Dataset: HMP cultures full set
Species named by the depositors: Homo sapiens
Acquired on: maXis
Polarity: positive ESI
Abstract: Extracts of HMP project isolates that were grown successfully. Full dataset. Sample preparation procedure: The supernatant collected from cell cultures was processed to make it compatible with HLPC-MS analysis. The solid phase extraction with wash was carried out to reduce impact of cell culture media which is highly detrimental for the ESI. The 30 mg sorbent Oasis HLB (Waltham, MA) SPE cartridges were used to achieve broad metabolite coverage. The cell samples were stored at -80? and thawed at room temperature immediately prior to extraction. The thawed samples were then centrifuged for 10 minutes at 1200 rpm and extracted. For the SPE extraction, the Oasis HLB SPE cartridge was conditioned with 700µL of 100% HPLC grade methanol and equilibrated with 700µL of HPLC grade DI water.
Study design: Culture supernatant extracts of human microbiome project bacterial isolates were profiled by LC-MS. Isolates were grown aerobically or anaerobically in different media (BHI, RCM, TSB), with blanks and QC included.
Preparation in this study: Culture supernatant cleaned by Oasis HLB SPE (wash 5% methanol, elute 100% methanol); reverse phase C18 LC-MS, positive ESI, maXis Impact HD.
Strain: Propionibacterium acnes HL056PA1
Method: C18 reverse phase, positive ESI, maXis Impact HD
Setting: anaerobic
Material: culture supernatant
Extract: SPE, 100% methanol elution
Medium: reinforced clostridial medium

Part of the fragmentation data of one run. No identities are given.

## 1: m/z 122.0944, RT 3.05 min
105.0667	100
79.0537	12
113.9542	12
103.0486	10

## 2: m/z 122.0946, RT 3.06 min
105.0683	100
106.0723	26
79.0516	10
99.9469	7
105.0331	7
112.0345	7
78.0304	6
79.9821	5
96.0485	3

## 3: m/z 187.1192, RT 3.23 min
187.1192	100
132.0661	9
140.1468	8
87.1015	7
173.0758	7
140.0427	6
179.0510	5
113.1158	5
127.0885	5
131.0327	5
154.0813	5
113.0959	5
163.1080	4
154.0154	4
126.0441	4

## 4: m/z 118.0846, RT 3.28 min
118.0842	100
106.0209	17
102.9485	9
96.9927	9
114.1047	6

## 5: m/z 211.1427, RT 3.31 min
211.1413	100
183.1503	13
138.1238	8
143.9951	8
84.9604	8
114.0890	7
86.1013	6
150.0571	6
166.8696	5
174.0224	5
134.0344	5
127.0786	4
166.1152	4
207.0551	3
135.1019	3
156.0309	3
193.0717	3
87.0989	2

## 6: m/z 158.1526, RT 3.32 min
158.1550	100
102.0864	18
90.9474	8
130.9664	7
146.9616	5
115.9611	5
133.9702	4
74.9354	4

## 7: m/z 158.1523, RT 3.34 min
158.1520	100
102.0879	10
129.0581	6
154.0582	6
74.9246	5
115.9545	5
113.9854	4
96.0801	4
83.0855	4
130.0639	4
135.9675	4
117.9535	4
147.0276	3

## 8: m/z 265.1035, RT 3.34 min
265.1017	100
221.1486	17
164.9755	12
199.9722	11
193.0854	10
208.0513	10
173.0000	9
123.0908	8
130.8742	8
218.1189	8
241.1149	8
223.0630	7
211.0859	7
225.0356	6
120.9790	5

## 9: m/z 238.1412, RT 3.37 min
238.1400	100
178.1233	17
157.0163	13
136.1072	13
206.1020	13
74.9291	11
156.0282	9
148.0817	8
227.0905	8
137.1369	7
184.0166	7
232.9728	7
96.0414	6
179.0896	6
233.1115	6
157.0876	6
137.0880	4

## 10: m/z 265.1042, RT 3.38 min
265.1036	100
169.0045	18
210.1113	17
233.1278	15
191.0390	11
84.0806	10
207.0391	9
98.9771	8
225.0353	8
163.1105	7
134.0650	7
155.0829	7
136.9324	6
201.0183	6
222.1380	6
143.0476	5
161.0493	5
236.0584	5

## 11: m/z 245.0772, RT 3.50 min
245.0784	100
120.0794	31
192.0592	11
180.1280	9
128.0177	8
241.0451	8
128.1166	7
229.1241	6
146.9962	6
177.0894	6
181.0817	6
227.1610	6
199.0849	6
130.0462	6
165.0743	6
193.1219	6
205.1170	6
228.0958	5

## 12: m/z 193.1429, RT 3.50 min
83.0717	100
84.0798	28
82.0634	24
176.0611	17
130.0679	11
138.1297	11
129.0612	10
172.0482	9
168.0504	9
103.0408	9
141.0199	8
138.0241	6

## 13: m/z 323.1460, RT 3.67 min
323.1423	100
304.1006	22
281.0296	16
82.9465	14
112.9905	14
278.9387	14
243.0703	14
289.9716	13
241.0397	12
86.0939	12
208.0618	12
114.0860	11
132.0111	11
127.0403	10
260.9056	10
261.9870	10
279.9832	10
122.0546	9

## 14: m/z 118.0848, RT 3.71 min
118.0848	100
85.5747	5

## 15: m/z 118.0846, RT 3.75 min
118.0829	100
105.5479	12
108.0151	9
90.9445	5

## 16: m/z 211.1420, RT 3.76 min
211.1438	100
114.0965	10
86.0958	9
138.1249	6
188.0560	5
117.9518	5
133.0299	5
154.0760	5
198.8934	5
140.1464	4
170.9801	4
183.1412	4
84.9569	3
114.0774	3
84.0470	3
149.9379	3
115.0925	2

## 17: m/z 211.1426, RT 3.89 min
211.1396	100
154.0741	18
133.1052	15
114.0886	14
185.0003	11
209.1297	11
145.0328	10
166.0103	9
183.1536	8
86.0929	8
98.0606	8
139.1217	8
125.9880	7
153.0626	6
185.1717	6

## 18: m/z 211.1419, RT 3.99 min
211.1446	100
86.0944	12
183.1481	7
135.1181	6
154.0713	6
200.0404	5
139.1320	4
198.1115	4
207.0191	4
125.9834	3
186.9320	3
119.0142	3
110.0580	3
114.0900	3
130.9973	3
162.9901	3
190.0218	3
125.0654	3

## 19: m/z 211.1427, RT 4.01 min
211.1412	100
183.1416	21
86.0935	20
138.1245	17
114.0869	13
194.0267	9
193.0671	8
134.0558	7
154.0729	6
184.1512	6
149.0109	5
98.0568	5
109.0996	5
178.8823	5
177.1653	4
118.9062	3

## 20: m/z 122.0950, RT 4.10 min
105.0687	100
122.0943	42
106.0709	11
79.9998	9
84.0119	6
113.9590	5
80.9767	4

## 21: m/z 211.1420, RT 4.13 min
211.1414	100
86.0948	20
154.0708	10
98.0563	8
194.1211	7
83.0151	7
185.1633	6
168.0919	6
183.1492	5
149.1028	5
127.0822	4
150.9424	4
171.9865	4
125.9849	4
131.9039	4
168.1385	4
86.0584	4
87.0990	4

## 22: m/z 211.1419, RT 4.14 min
211.1414	100
188.9683	10
154.0662	9
86.0960	8
194.1150	8
188.0289	8
98.0594	8
165.1510	8
87.0924	7
97.9907	7
196.0340	7
143.9945	7
131.9247	6
183.1403	6
203.0582	6
125.9824	5
149.0097	5
152.9835	5

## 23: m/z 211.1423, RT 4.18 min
211.1415	100
86.0939	11
138.1262	10
114.0898	10
193.1653	5
132.0506	5
154.0719	4
123.0882	4
134.0126	4
143.9925	3
98.0593	3
176.0856	3
125.9816	3
155.9960	3
111.0673	3
135.1148	2

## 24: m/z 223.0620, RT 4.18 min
223.0598	100
207.0304	95
191.0031	53
164.0009	34
210.0025	34
166.0923	29
209.0298	28
190.0740	26
217.0076	25
163.9317	23
209.0091	23
157.9730	21
208.0396	19
196.9444	18
130.0721	16
219.8530	16
214.9835	15

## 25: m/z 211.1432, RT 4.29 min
211.1415	100
86.0955	11
98.0595	11
183.1528	10
125.9823	8
131.0162	8
196.0887	7
87.0984	7
115.0849	7
115.1025	7
86.0809	6
140.1426	6
167.0639	6
171.0110	6
192.0829	6
127.0828	6
153.0892	5
153.0653	5

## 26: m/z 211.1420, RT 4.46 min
211.1440	100
86.0965	15
98.0592	11
155.1584	7
114.0876	6
154.0794	4
168.1010	4
171.0108	4
85.0818	4
162.0101	4
99.0660	3
153.0592	3
86.0570	3
99.9842	3
148.9949	3
160.0033	3
137.0682	2
183.1521	2

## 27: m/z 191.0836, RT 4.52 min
191.0847	100
165.0639	18
189.0626	12
95.0860	10
107.9237	6
168.9346	6
187.0452	6
104.9622	5
146.0478	5
171.0350	5
104.9860	4

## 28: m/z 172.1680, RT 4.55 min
172.1710	100
90.9028	20
160.0559	12
99.0770	9
131.9256	9
153.1005	9
169.0558	8
167.9479	6

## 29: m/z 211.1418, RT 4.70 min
211.1417	100
86.0937	35
98.0598	29
87.0938	12
114.0904	11
130.9357	11
138.1250	10
155.1516	9
166.0538	9
140.1470	8
152.0718	8
147.9857	7
130.9985	6
164.0963	6
154.0663	6
183.1505	4

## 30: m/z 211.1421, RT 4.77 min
211.1423	100
86.0953	16
98.0597	5
138.1309	4
140.1522	4
127.9820	4
100.0788	3
84.0455	3
183.1505	3
187.9967	3
155.1570	3
181.0044	3
125.0944	2
99.9842	2
149.9355	2
189.0733	2
109.1003	1

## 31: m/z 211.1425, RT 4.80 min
211.1416	100
86.0932	13
183.1469	7
138.1190	6
155.0877	6
98.0630	5
84.9567	4
148.9715	3
128.9673	3
157.1050	3
194.1194	3
168.9156	3
185.1010	3
131.0030	2
90.9019	2
151.0279	2
182.0267	2
185.1633	2

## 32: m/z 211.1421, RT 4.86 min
211.1424	100
86.0941	24
183.1444	21
98.0588	16
194.0911	8
97.0633	8
125.9824	7
88.9581	5
168.1000	5
123.0882	5
185.1269	5
143.9982	4
146.0049	4
194.1163	4
154.0734	3
199.0256	3

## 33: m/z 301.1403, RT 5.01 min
301.1395	100
166.0299	11
181.1173	11
271.0695	11
286.0687	11
211.9659	10
231.0852	10
211.1028	9
235.0636	8
245.0737	8
192.0736	7
205.0228	7
120.0793	7
196.0940	7
267.9820	5

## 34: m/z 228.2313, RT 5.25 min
222.9704	100
191.0306	94
211.0901	94
90.9771	88
130.1224	85
152.0476	82
186.8824	79
147.0734	76
140.9969	74
186.9847	74
177.0219	71
86.0928	68
212.1777	62
221.1476	62
182.1198	56
86.0586	50
211.0033	47

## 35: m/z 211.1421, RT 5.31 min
211.1427	100
183.1496	12
114.0858	9
86.0921	7
87.0970	6
131.0161	6
95.0678	5
84.9582	5
189.0106	5
109.1016	4
155.1557	4
149.0105	4
180.0762	4
184.1515	4
206.0057	4
98.0569	4
186.0307	4
116.0047	4

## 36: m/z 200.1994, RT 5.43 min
200.1981	100
83.0815	17
156.9746	12
158.0427	8
119.0585	8
181.9773	8
110.9761	7
197.0005	7
176.9636	7
98.9740	6
133.9987	6
161.1279	6
175.9635	6
126.1244	6
153.9788	6
177.0141	6
97.9881	6
119.0785	5

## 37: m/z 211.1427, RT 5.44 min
211.1409	100
86.0951	15
98.0603	13
159.1084	10
206.8715	8
200.0325	7
168.9672	6
168.1759	6
128.9848	5
120.0410	5
109.1017	5
114.0785	5
113.1076	5
183.1458	5

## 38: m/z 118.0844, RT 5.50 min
118.0850	100
85.0025	9
76.9312	8

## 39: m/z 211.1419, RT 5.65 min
211.1432	100
154.0708	15
86.0945	13
138.1277	12
195.1172	9
114.0862	8
116.0239	6
98.0572	5
189.0054	5
186.9821	5
209.1226	4
183.1480	4

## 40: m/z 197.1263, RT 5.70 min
197.1280	100
124.1095	17
133.9735	12
174.9937	12
85.9422	10
118.9428	10
141.1359	9
165.0476	9
98.0570	8
119.0325	8
86.1020	8
80.9474	7
154.0611	6
169.1257	6
189.0039	6
181.1092	6
128.0693	5
178.1053	5

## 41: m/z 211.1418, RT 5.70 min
211.1416	100
188.0939	16
154.0704	15
131.0222	11
86.0899	11
194.9085	10
86.1009	10
184.8306	9
121.0564	9
151.9371	9
125.0683	6
194.1123	6

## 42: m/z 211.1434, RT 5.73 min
211.1411	100
86.0944	20
154.0688	13
183.1478	7
151.0315	6
183.0907	6
158.0296	4
98.0588	4
114.0897	4
168.9175	3
170.0995	3

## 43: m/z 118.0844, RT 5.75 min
118.0834	100
108.0245	14

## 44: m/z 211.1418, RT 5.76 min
211.1445	100
86.0948	49
154.0721	18
167.0990	15
138.1256	14
164.0159	12
168.0750	12
174.9807	12
194.1107	12
135.1149	12
155.0804	12
168.9771	11
183.1421	11
113.0691	11
195.1253	10
109.0990	10
114.0872	9
137.0981	9

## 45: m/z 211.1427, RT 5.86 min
211.1411	100
183.1485	14
154.0750	7
171.0855	6
86.0489	6
86.0942	6
200.0764	5
98.9748	5
186.0210	5
126.9497	5
156.1554	5
140.0700	4
207.0114	4
99.0588	4
188.9847	4
149.0099	3
205.9735	3
147.9448	2

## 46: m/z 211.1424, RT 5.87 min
211.1403	100
98.0577	22
86.0928	20
86.1095	14
178.0291	12
168.8628	12
84.9631	11
185.1594	11
154.0542	9
138.1217	7
143.9958	7
183.1414	5

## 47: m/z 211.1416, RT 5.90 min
211.1430	100
114.0893	13
138.1190	12
183.1486	10
98.0562	9
155.1395	6
184.1543	6
99.0633	5
195.0046	5
155.0783	5
124.0730	5
139.1495	4
152.1243	4
86.0941	3

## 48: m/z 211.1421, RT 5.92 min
211.1426	100
86.0961	15
183.1536	5
140.1053	5
116.0009	4
134.1030	4
98.0525	4
133.9605	3
189.0835	3
154.0665	3
114.0840	2
161.1295	2
100.0720	2

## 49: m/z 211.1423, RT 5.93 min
211.1414	100
86.0942	17
114.0872	13
178.9939	11
195.1208	11
185.1293	10
176.9583	10
99.9844	9
191.0380	8
164.1039	7
149.0123	6
133.9649	4
146.0001	4

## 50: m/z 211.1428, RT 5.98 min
211.1408	100
114.0912	14
154.0718	11
130.9389	9
97.9895	8
183.1462	7
98.0665	7
99.0776	6
153.1253	6
160.0898	5
190.9479	5
193.1328	4
86.0934	4
80.9453	4
186.9824	4
151.1078	3

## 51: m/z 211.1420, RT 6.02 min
211.1420	100
86.0945	35
153.0580	4
180.0835	4
113.1042	4
98.0544	4
117.0571	4
126.0854	4
155.1482	4
129.9787	4
147.9807	3
100.0719	3
136.1244	3
154.0708	3
115.0650	2
194.1172	2
120.0428	2
182.0298	2

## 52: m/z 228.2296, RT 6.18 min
228.2277	100
181.0957	15
154.1538	11
181.1409	10
189.8920	10
150.9566	8
193.0781	8
181.0779	7
182.1486	7
186.9485	6
209.1132	6
83.0855	6
156.8914	6
181.9718	6
193.9211	4

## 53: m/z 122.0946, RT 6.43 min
105.0690	100
122.0960	17
106.9042	3

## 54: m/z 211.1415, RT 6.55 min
211.1445	100
86.0969	10
183.1471	7
92.9396	5
127.0438	5
98.0593	4
154.0582	4
154.0754	4
169.0423	4

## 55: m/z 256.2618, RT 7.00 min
256.2598	100
233.8986	17
214.9285	13
142.0408	13
186.9701	12
95.0843	11
189.0916	11
152.1386	10
215.8895	10
139.9917	8
157.0117	7
161.9667	7
143.9890	6
148.9626	6
157.8901	6
234.8971	6
228.8888	5

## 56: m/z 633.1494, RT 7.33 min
633.1476	100
373.0928	4
372.0997	4
357.0705	3
224.0663	3
355.0671	3
297.0901	3
300.0747	3
356.0766	3
298.0801	3
209.0287	3
431.0830	3
359.0613	2
169.0550	2
300.1214	2
269.9801	2
452.7771	2
229.9601	2

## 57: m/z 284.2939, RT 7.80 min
284.2912	100
261.8954	13
279.9059	10
266.2922	7
251.9095	7
262.8931	6
83.0772	6
99.0788	5
153.0427	5
179.1154	5
281.9065	5
139.1085	4
193.8757	4
210.8833	4
222.8789	4
233.8872	4
266.1065	4
231.1253	4

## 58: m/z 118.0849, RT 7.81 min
118.0849	100
76.9314	20
96.9403	6
104.9392	6
94.9416	5

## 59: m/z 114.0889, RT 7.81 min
114.0902	100
99.0056	17
89.9988	9
79.0515	8
92.9435	7
100.0038	5

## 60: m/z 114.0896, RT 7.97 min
114.0890	100
99.0055	12
90.0033	10
92.9469	7
75.9471	6
100.0007	6
111.0098	6
96.0755	5
74.9336	4
102.9398	4

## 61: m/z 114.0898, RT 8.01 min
114.0905	100
89.9974	18
100.0050	12
109.0055	10
97.0628	10
74.9360	7

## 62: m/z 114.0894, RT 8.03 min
114.0891	100
80.9936	11
99.0029	11
101.0058	5

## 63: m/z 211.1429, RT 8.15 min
211.1405	100
86.0915	13
183.1434	10
151.1070	9
138.1190	8
114.0908	8
154.0688	8
98.0614	7
208.9053	5

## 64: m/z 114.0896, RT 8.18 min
114.0895	100
100.0058	32
96.0878	14
90.9978	9
89.9493	8
98.0210	7
101.8940	5

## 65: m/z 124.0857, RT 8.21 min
124.0876	100
84.0430	14
106.0723	7
83.0452	6

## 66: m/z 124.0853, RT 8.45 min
124.0854	100
123.0960	12
124.0415	9
123.0632	5
123.9647	5

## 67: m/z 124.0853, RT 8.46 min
124.0863	100
83.0586	11
115.9617	3

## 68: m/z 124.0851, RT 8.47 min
124.0868	100
115.9629	4
116.9697	3

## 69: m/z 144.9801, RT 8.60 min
121.9637	100
131.9601	31
144.9764	21
123.9566	7
117.9546	5

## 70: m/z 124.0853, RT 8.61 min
124.0865	100
83.0603	4

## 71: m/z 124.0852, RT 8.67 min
124.0867	100
106.0692	7
84.0459	6
83.0621	6
115.9611	5
109.0397	4

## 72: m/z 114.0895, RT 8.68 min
114.0894	100
74.9348	16
96.0807	11
100.0044	9
110.0694	9

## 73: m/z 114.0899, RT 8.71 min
114.0893	100
108.0093	14
100.0055	9
89.9994	8
81.9907	7
105.0815	6

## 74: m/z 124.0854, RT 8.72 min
124.0860	100
83.0582	9
106.0685	3
